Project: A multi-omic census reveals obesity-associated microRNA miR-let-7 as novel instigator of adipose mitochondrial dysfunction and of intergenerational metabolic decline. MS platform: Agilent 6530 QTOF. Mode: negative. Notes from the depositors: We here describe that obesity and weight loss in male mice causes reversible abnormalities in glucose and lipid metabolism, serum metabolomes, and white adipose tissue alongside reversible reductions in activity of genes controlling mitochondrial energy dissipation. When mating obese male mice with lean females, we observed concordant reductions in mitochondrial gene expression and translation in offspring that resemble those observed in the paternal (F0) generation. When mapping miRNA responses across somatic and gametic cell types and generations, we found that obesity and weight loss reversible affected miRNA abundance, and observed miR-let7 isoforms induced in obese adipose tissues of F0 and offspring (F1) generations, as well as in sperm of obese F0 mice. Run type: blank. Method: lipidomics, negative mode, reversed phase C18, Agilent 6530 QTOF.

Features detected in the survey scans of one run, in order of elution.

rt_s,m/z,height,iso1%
679,693.011,1.1e3,-
679,202.033,1.1e3,-
679,261.138,1.0e3,-
679,930.978,1.0e3,-
679,373.202,9.7e2,-
680,415.309,1.5e3,-
680,301.013,1.4e3,-
680,643.001,1.3e3,-
680,403.121,1.2e3,-
680,374.028,1.0e3,-
680,241.219,1.0e3,-
680,711.014,1.0e3,-
680,1079.980,1.4e3,-
680,303.004,1.3e3,-
680,192.963,1.2e3,-
680,551.221,1.2e3,-
680,203.105,1.1e3,-
680,171.137,9.8e2,-
681,745.010,1.3e3,-
681,465.019,1.2e3,-
681,949.003,1.3e3,-
681,538.027,1.2e3,-
681,139.009,1.2e3,-
681,1030.993,1.0e3,-
682,221.003,1.7e3,-
682,299.148,1.5e3,-
682,239.003,1.3e3,-
682,483.134,1.0e3,-
682,385.000,9.6e2,-
683,271.087,1.0e3,-
683,732.996,1.0e3,-
683,195.091,1.2e3,-
683,339.200,1.1e3,-
683,481.167,1.0e3,-
683,441.258,1.0e3,-
683,1094.979,9.3e2,-
684,529.019,1.6e3,-
684,179.062,1.5e3,-
684,225.998,1.4e3,-
684,138.024,1.2e3,-
684,182.992,1.1e3,-
684,234.977,9.9e2,-
684,504.133,9.4e2,-
684,827.006,1.1e3,-
684,404.997,1.0e3,-
684,643.220,1.0e3,-
684,480.984,9.3e2,-
685,375.182,1.5e3,-
685,337.232,1.5e3,-
685,226.983,1.3e3,-
685,274.967,1.2e3,-
685,717.024,1.2e3,-
685,1062.005,1.1e3,-
685,693.023,1.0e3,-
685,297.151,1.0e3,-
685,181.071,1.2e3,-
685,463.191,1.1e3,-
685,732.991,1.1e3,-
686,301.010,1.7e3,-
686,203.032,1.7e3,-
686,134.050,1.7e3,-
686,547.019,1.1e3,-
686,486.993,1.1e3,-
686,202.039,1.3e3,-
686,865.018,1.1e3,-
686,799.022,9.4e2,-
687,311.172,1.7e3,-
687,611.013,1.2e3,-
687,379.088,1.1e3,-
687,179.059,1.8e3,-
687,620.027,1.1e3,-
688,456.027,1.1e3,-
688,294.184,1.0e3,-
688,382.136,1.2e3,-
688,383.016,1.1e3,-
688,146.976,1.1e3,-
689,233.033,1.4e3,-
689,851.004,9.1e2,-
689,560.994,1.6e3,-
689,663.029,1.3e3,-
689,711.017,1.1e3,-
689,128.037,9.9e2,-
689,499.170,9.2e2,-
690,1012.983,1.3e3,-
690,827.014,1.2e3,-
690,359.188,1.0e3,-
690,569.001,9.6e2,-
690,170.009,1.0e3,-
690,157.088,1.0e3,-
691,489.288,1.3e3,-
691,179.063,1.3e3,-
691,363.252,1.0e3,-
691,171.138,9.4e2,-
691,308.001,1.3e3,-
691,551.222,1.3e3,-
691,990.975,9.8e2,-
691,965.992,9.1e2,-
692,299.148,1.4e3,-
692,401.133,1.1e3,-
692,504.133,9.7e2,-
692,261.138,9.6e2,-
692,325.187,1.6e3,-
692,381.171,1.3e3,-
692,169.067,9.8e2,-
692,483.142,9.3e2,-
692,739.011,9.2e2,-
693,467.310,1.4e3,-
693,373.205,1.3e3,-
693,397.228,1.2e3,-
693,656.891,1.0e3,-
693,726.978,1.1e3,-
693,377.099,1.0e3,-
693,146.972,9.8e2,-
694,319.233,1.5e3,-
694,241.094,1.1e3,-
694,540.005,1.0e3,-
694,792.994,1.0e3,-
694,896.989,9.7e2,-
694,239.001,1.5e3,-
694,745.015,1.3e3,-
695,472.009,1.6e3,-
695,98.945,1.5e3,-
695,234.979,1.2e3,-
695,385.003,1.0e3,-
695,1080.975,9.5e2,-
695,195.088,1.3e3,-
695,203.105,1.1e3,-
696,226.985,1.3e3,-
696,261.137,1.1e3,-
696,171.102,1.5e3,-
696,441.257,9.1e2,-
697,611.011,1.6e3,-
697,814.991,1.0e3,-
697,421.161,1.5e3,-
697,717.034,1.3e3,-
697,340.126,1.2e3,-
697,874.027,1.1e3,-
697,657.018,9.2e2,-
698,226.983,1.3e3,-
698,383.015,1.2e3,-
698,102.936,1.1e3,-
698,297.153,9.9e2,-
698,233.032,1.6e3,-
698,895.007,1.2e3,-
698,374.024,9.8e2,-
699,733.002,1.0e3,-
699,294.181,9.1e2,-
699,1080.968,1.1e3,-
699,978.986,1.0e3,-
699,856.999,9.5e2,-
699,529.020,1.5e3,-
699,130.948,1.3e3,-
699,1031.000,1.1e3,-
699,456.030,9.2e2,-
700,958.964,1.1e3,-
700,139.007,1.0e3,-
700,726.976,9.7e2,-
700,200.977,9.2e2,-
700,581.037,1.7e3,-
700,181.073,1.2e3,-
700,285.027,1.2e3,-
700,1046.969,1.0e3,-
700,1043.026,1.0e3,-
700,547.010,9.4e2,-
700,1100.996,9.2e2,-
701,693.010,1.4e3,-
701,202.036,1.3e3,-
701,997.006,1.1e3,-
701,203.103,1.0e3,-
701,219.007,1.4e3,-
701,465.016,1.4e3,-
701,859.012,1.3e3,-
701,401.141,1.2e3,-
701,581.393,1.0e3,-
701,643.221,1.0e3,-
701,384.177,9.8e2,-
702,155.032,1.6e3,-
702,769.007,1.3e3,-
702,226.982,1.3e3,-
702,233.031,1.3e3,-
702,644.978,1.2e3,-
702,138.023,1.2e3,-
702,192.964,1.1e3,-
702,663.033,1.6e3,-
702,851.004,9.1e2,-
703,174.005,1.5e3,-
703,179.060,1.5e3,-
703,299.147,1.4e3,-
703,385.000,1.1e3,-
703,382.139,9.7e2,-
704,745.014,1.4e3,-
704,297.246,1.3e3,-
704,337.234,1.3e3,-
704,157.086,9.6e2,-
704,381.232,9.6e2,-
704,271.090,1.5e3,-
704,239.002,1.5e3,-
705,375.181,1.5e3,-
705,421.158,1.4e3,-
705,169.064,1.4e3,-
705,373.205,1.3e3,-
705,875.005,1.2e3,-
705,1113.006,9.7e2,-
705,366.994,1.0e3,-
705,480.981,9.3e2,-
706,226.000,1.5e3,-
706,182.991,1.3e3,-
706,219.009,1.3e3,-
706,620.031,1.2e3,-
706,146.975,1.1e3,-
706,512.353,1.0e3,-
706,397.229,9.5e2,-
706,161.048,9.8e2,-
706,888.999,9.6e2,-
706,978.991,9.1e2,-
707,554.014,1.4e3,-
707,340.127,1.2e3,-
707,1043.038,1.2e3,-
707,363.251,1.1e3,-
707,622.012,9.9e2,-
707,160.062,9.8e2,-
707,657.015,9.3e2,-
708,269.241,1.2e3,-
708,990.992,1.1e3,-
708,202.034,1.5e3,-
708,478.993,1.4e3,-
708,212.102,1.2e3,-
708,963.014,9.5e2,-
708,242.068,9.3e2,-
708,401.133,9.1e2,-
709,226.986,1.3e3,-
709,693.014,1.2e3,-
709,1094.977,1.1e3,-
709,947.012,1.0e3,-
709,540.003,9.2e2,-
709,170.010,1.3e3,-
709,157.087,1.1e3,-
709,594.983,1.0e3,-
709,441.256,9.7e2,-
710,139.009,1.3e3,-
710,732.995,1.3e3,-
710,775.007,9.8e2,-
710,356.965,1.7e3,-
710,308.004,1.5e3,-
710,181.072,1.4e3,-
710,547.023,1.1e3,-
710,294.185,1.0e3,-
710,195.996,9.6e2,-
711,657.024,1.1e3,-
711,270.095,1.1e3,-
711,808.980,9.2e2,-
711,297.086,1.5e3,-
711,325.185,1.4e3,-
711,385.004,1.1e3,-
711,976.996,9.5e2,-
712,353.209,1.3e3,-
712,827.009,1.2e3,-
712,160.059,1.1e3,-
712,1119.007,9.5e2,-
712,384.940,9.2e2,-
712,464.138,1.3e3,-
712,547.017,1.2e3,-
712,192.961,1.0e3,-
712,174.007,9.9e2,-
712,363.138,9.4e2,-
713,271.091,1.2e3,-
713,169.063,1.2e3,-
713,241.096,1.1e3,-
713,739.020,9.5e2,-
713,225.998,1.7e3,-
713,581.034,1.6e3,-
713,308.001,1.3e3,-
713,850.994,1.1e3,-
713,325.182,1.1e3,-
713,704.008,1.1e3,-
713,401.133,1.1e3,-
713,520.910,1.0e3,-
713,1060.983,9.8e2,-
713,171.139,9.7e2,-
713,1100.989,9.2e2,-
714,1062.010,1.1e3,-
714,538.028,1.1e3,-
714,381.231,1.0e3,-
714,611.008,1.5e3,-
714,301.015,1.4e3,-
714,483.138,1.3e3,-
714,481.168,9.2e2,-
715,146.971,1.3e3,-
715,718.016,9.5e2,-
715,403.117,1.1e3,-
715,1032.987,1.0e3,-
716,777.011,1.5e3,-
716,471.036,1.5e3,-
716,255.013,1.1e3,-
716,363.138,1.0e3,-
716,363.256,1.0e3,-
716,311.171,1.6e3,-
716,745.019,1.4e3,-
716,299.148,1.4e3,-
716,156.029,9.8e2,-
717,642.997,1.7e3,-
717,529.018,1.6e3,-
717,663.027,1.4e3,-
717,102.937,1.4e3,-
717,693.007,1.3e3,-
717,1079.989,1.2e3,-
717,285.028,1.0e3,-
717,297.246,1.0e3,-
717,1019.003,1.0e3,-
717,702.029,9.9e2,-
717,144.995,9.3e2,-
717,560.994,1.5e3,-
717,551.223,1.4e3,-
717,142.118,1.2e3,-
717,1043.033,1.1e3,-
717,401.139,9.9e2,-
718,793.006,1.2e3,-
718,146.976,1.1e3,-
718,239.000,1.5e3,-
718,875.008,1.0e3,-
718,403.123,1.0e3,-
718,384.938,9.6e2,-
719,724.999,1.5e3,-
719,337.231,1.2e3,-
719,308.009,1.2e3,-
719,650.998,1.1e3,-
719,422.994,1.1e3,-
719,512.979,9.9e2,-
719,195.088,1.4e3,-
720,274.966,1.3e3,-
720,203.107,9.2e2,-
720,233.032,1.7e3,-
720,226.982,1.3e3,-
720,325.186,1.1e3,-
720,234.979,1.0e3,-
720,169.064,1.0e3,-
720,181.073,9.7e2,-
720,198.044,9.4e2,-
720,1116.978,9.3e2,-
721,219.013,1.1e3,-
721,423.001,9.8e2,-
721,297.085,1.5e3,-
721,423.130,1.2e3,-
721,396.988,1.2e3,-
721,1029.000,1.0e3,-
722,383.016,1.2e3,-
722,739.016,9.4e2,-
722,489.291,1.2e3,-
722,198.041,1.1e3,-
722,775.008,1.1e3,-
722,226.985,1.1e3,-
723,551.222,1.6e3,-
723,203.103,1.2e3,-
723,417.322,1.2e3,-
723,859.007,1.1e3,-
723,385.004,9.9e2,-
723,467.007,9.8e2,-
723,410.316,1.2e3,-
723,547.017,9.9e2,-
723,990.984,9.3e2,-
724,1037.019,1.7e3,-
724,528.983,1.7e3,-
724,155.032,1.6e3,-
724,192.963,1.1e3,-
724,978.998,1.0e3,-
724,799.019,1.0e3,-
724,221.003,1.6e3,-
724,308.003,1.6e3,-
724,382.138,1.1e3,-
724,353.213,1.1e3,-
724,793.010,1.1e3,-
724,61.021,9.4e2,-
724,363.141,9.2e2,-
725,827.013,1.3e3,-
725,581.395,9.2e2,-
725,551.286,9.2e2,-
725,161.047,9.1e2,-
726,422.994,1.3e3,-
726,547.023,1.1e3,-
726,629.021,1.3e3,-
727,239.004,1.4e3,-
727,949.007,1.4e3,-
727,219.009,1.3e3,-
727,769.005,1.3e3,-
727,644.976,1.0e3,-
727,568.996,1.0e3,-
727,270.095,9.4e2,-
727,139.012,1.2e3,-
727,403.122,1.1e3,-
727,786.010,9.5e2,-
728,947.024,1.2e3,-
728,1018.997,1.1e3,-
728,799.031,1.1e3,-
728,374.030,9.6e2,-
728,179.063,1.4e3,-
728,793.012,1.1e3,-
729,146.971,1.4e3,-
729,520.910,1.1e3,-
729,1080.974,1.0e3,-
729,363.144,9.9e2,-
